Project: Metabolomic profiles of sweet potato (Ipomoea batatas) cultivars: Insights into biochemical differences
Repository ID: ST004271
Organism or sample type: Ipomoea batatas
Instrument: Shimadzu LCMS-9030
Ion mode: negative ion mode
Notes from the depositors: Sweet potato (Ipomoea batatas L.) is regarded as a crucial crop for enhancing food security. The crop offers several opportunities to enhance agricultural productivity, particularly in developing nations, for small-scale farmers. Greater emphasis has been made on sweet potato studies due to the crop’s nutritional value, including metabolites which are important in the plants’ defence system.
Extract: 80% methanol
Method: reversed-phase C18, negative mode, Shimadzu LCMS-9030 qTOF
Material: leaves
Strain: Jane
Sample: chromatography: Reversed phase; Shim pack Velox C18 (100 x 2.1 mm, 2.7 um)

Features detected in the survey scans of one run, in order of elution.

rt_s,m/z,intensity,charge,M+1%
236,406.287,1.1e3,-,-
237,366.997,4.4e3,1,20
237,487.126,3.3e3,-,-
237,515.281,2.7e3,-,-
237,405.512,1.9e3,3,47
237,515.377,1.9e3,-,-
237,573.063,1.2e3,-,-
237,728.230,1.2e3,-,-
237,977.239,1.2e3,-,-
237,461.204,3.9e3,1,33
237,285.041,3.9e3,1,20
237,407.187,1.8e3,-,-
237,541.193,1.8e3,-,-
237,827.188,1.4e3,1,48
237,870.206,1.4e3,-,-
237,857.202,1.2e3,-,-
237,871.176,2.9e3,1,57
237,134.007,2.0e3,-,-
237,916.207,1.8e3,1,73
237,405.770,1.7e3,-,-
237,406.527,1.5e3,-,-
237,405.401,1.5e3,-,-
237,515.808,1.5e3,-,-
237,405.321,1.3e3,-,-
237,406.411,1.3e3,-,-
237,450.207,1.1e3,-,-
237,542.131,3.5e3,-,-
237,448.915,1.5e3,-,-
238,727.225,2.8e3,-,-
238,353.013,2.3e3,-,-
238,193.412,2.0e3,-,-
238,539.181,1.6e3,-,-
238,498.142,1.5e3,-,-
238,945.210,1.3e3,-,-
238,406.005,2.3e3,-,-
238,707.284,1.7e3,-,-
238,797.196,1.5e3,-,-
238,284.980,1.4e3,-,-
238,665.152,1.3e3,-,-
238,967.203,1.3e3,1,62
